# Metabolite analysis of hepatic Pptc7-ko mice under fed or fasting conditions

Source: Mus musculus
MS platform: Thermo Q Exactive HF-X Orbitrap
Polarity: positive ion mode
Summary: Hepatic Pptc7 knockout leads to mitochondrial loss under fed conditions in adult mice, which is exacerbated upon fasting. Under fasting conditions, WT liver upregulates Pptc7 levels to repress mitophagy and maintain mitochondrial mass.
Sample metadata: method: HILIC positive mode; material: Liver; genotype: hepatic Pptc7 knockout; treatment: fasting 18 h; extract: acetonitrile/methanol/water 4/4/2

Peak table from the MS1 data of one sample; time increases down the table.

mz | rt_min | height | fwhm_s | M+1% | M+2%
90.0918 | 14.28 | 5.9e5 | 94 | - | -
113.1075 | 14.28 | 4.3e5 | 8 | 11 | -
102.0917 | 14.29 | 3.5e6 | 8 | 5 | -
120.1020 | 14.29 | 1.9e6 | 9 | 5 | -
284.0321 | 14.29 | 1.9e6 | 6 | 6 | 4
118.0864 | 14.29 | 1.6e6 | 186 | 7 | -
222.0288 | 14.29 | 1.1e6 | 6 | 6 | 9
367.1388 | 14.29 | 1.1e6 | 4 | 12 | -
262.0502 | 14.29 | 9.3e5 | 6 | - | -
362.0092 | 14.29 | 7.8e5 | 5 | 10 | -
389.1206 | 14.29 | 6.7e5 | 5 | 12 | -
86.0969 | 14.29 | 4.6e5 | 30 | - | -
101.0713 | 14.37 | 5.7e5 | 178 | - | -
111.0555 | 14.39 | 4.6e5 | 58 | - | -
115.1231 | 14.49 | 3.4e5 | 320 | - | -
88.0761 | 14.50 | 3.4e6 | 393 | - | -
134.1174 | 14.54 | 6.0e5 | 173 | - | -
298.0963 | 14.59 | 7.0e5 | 15 | 12 | -
250.0931 | 14.61 | 9.6e5 | 17 | 11 | -
111.0919 | 14.64 | 4.8e5 | 177 | - | -
375.2232 | 14.86 | 7.0e5 | 6 | 18 | -
218.1496 | 15.06 | 1.7e6 | 8 | 9 | -
232.1400 | 15.11 | 7.6e5 | 7 | 9 | -
295.1495 | 15.16 | 3.8e5 | 12 | 12 | -
96.0448 | 15.31 | 3.6e5 | 99 | - | -
484.2759 | 15.34 | 1.2e6 | 13 | 24 | 5
242.6415 | 15.35 | 8.3e5 | 13 | 26 | -
357.1220 | 15.37 | 2.1e6 | 15 | 15 | -
177.1231 | 15.38 | 2.7e6 | 34 | - | -
116.0707 | 16.17 | 3.4e5 | 20 | - | -
158.1286 | 16.18 | 4.5e5 | 13 | 9 | -
221.1492 | 16.20 | 4.9e5 | 8 | 11 | -
189.1343 | 16.21 | 4.1e6 | 15 | 8 | -
204.1339 | 16.21 | 9.6e5 | 8 | 8 | -
204.1472 | 16.21 | 5.3e5 | 13 | - | -
90.0918 | 16.26 | 5.9e5 | 180 | - | -
309.1650 | 16.50 | 6.8e5 | 14 | 11 | -
272.1711 | 16.63 | 5.1e5 | 10 | 12 | -
144.9820 | 16.76 | 1.4e6 | 373 | - | -
175.1187 | 16.78 | 1.3e6 | 9 | 7 | -
146.9801 | 16.78 | 6.5e5 | 374 | 5 | -
147.1125 | 16.92 | 9.7e5 | 11 | - | -
107.9670 | 17.05 | 5.1e5 | 163 | - | -
128.1069 | 17.12 | 5.3e5 | 9 | 7 | -
118.1227 | 17.21 | 4.1e5 | 4 | - | -
118.1227 | 17.24 | 4.4e5 | 203 | - | -
100.0760 | 17.28 | 5.6e5 | 4 | - | -
102.0916 | 17.31 | 3.0e6 | 9 | 6 | -
99.0920 | 17.31 | 1.9e6 | 10 | 6 | -
129.1022 | 17.31 | 1.2e6 | 11 | 9 | -
148.1099 | 17.31 | 4.6e5 | 8 | 9 | 8
97.0764 | 17.31 | 4.3e5 | 30 | - | -
85.0652 | 17.31 | 3.8e5 | 9 | - | -
191.0763 | 17.32 | 6.8e5 | 7 | 7 | -
100.0760 | 17.32 | 6.2e5 | 7 | - | -
113.1075 | 17.32 | 4.3e5 | 179 | - | -
165.0506 | 17.33 | 8.5e5 | 541 | - | -
101.0712 | 17.33 | 5.1e5 | 80 | - | -
70.0657 | 17.34 | 3.5e6 | 11 | - | -
85.0765 | 17.35 | 7.2e5 | 7 | - | -
107.9670 | 17.41 | 5.0e5 | 12 | - | -
164.0736 | 17.74 | 2.3e6 | 18 | 7 | 5
102.0552 | 17.75 | 1.1e6 | 23 | 5 | -
130.0862 | 18.08 | 2.6e6 | 13 | 7 | -
84.0812 | 18.08 | 1.4e6 | 13 | 6 | -
98.0967 | 18.08 | 9.0e5 | 10 | 8 | -
124.0869 | 18.08 | 4.1e5 | 43 | - | -
113.1075 | 18.09 | 6.2e5 | 227 | 7 | -
116.1071 | 18.10 | 4.5e5 | 23 | 8 | -
132.0766 | 18.30 | 7.9e5 | 121 | 4 | -
247.1779 | 18.67 | 4.7e5 | 11 | - | -
123.5942 | 18.68 | 6.2e5 | 10 | - | -
124.0869 | 18.86 | 3.8e5 | 84 | - | -
205.1543 | 18.88 | 1.5e6 | 22 | - | -
104.1073 | 18.93 | 9.4e5 | 100 | - | -
126.0219 | 19.18 | 5.6e5 | 71 | - | -
260.1963 | 19.28 | 3.9e5 | 16 | 13 | -
357.2489 | 19.41 | 1.3e6 | 25 | - | -
179.1281 | 19.41 | 7.4e5 | 27 | - | -
161.1282 | 19.42 | 3.7e6 | 12 | 8 | -
144.1017 | 19.42 | 1.4e6 | 13 | 7 | -
72.0814 | 19.42 | 8.8e5 | 530 | - | -
132.0766 | 19.51 | 4.5e5 | 38 | - | -
120.0112 | 19.71 | 3.5e5 | 442 | - | -
126.0549 | 19.79 | 3.4e5 | 152 | - | -
104.1073 | 19.92 | 1.4e6 | 119 | - | -
140.0679 | 19.92 | 9.4e5 | 93 | - | -
136.0480 | 19.92 | 5.7e5 | 72 | 5 | -
156.0419 | 19.92 | 3.5e5 | 42 | - | -
139.0575 | 20.02 | 3.4e5 | 19 | - | -
175.1438 | 20.06 | 1.7e6 | 21 | - | -
202.9689 | 20.15 | 6.2e5 | 118 | 5 | -
284.9718 | 20.15 | 4.5e5 | 96 | 8 | -
216.0350 | 20.21 | 4.1e5 | 228 | - | -
120.0476 | 20.38 | 2.3e6 | 423 | - | -
139.0575 | 20.38 | 3.5e5 | 22 | - | -
74.0606 | 20.44 | 3.9e5 | 27 | - | -
130.0862 | 20.50 | 6.1e5 | 28 | 7 | -
274.9311 | 20.70 | 1.0e6 | 58 | - | -
430.8857 | 20.70 | 7.6e5 | 132 | 26 | 19
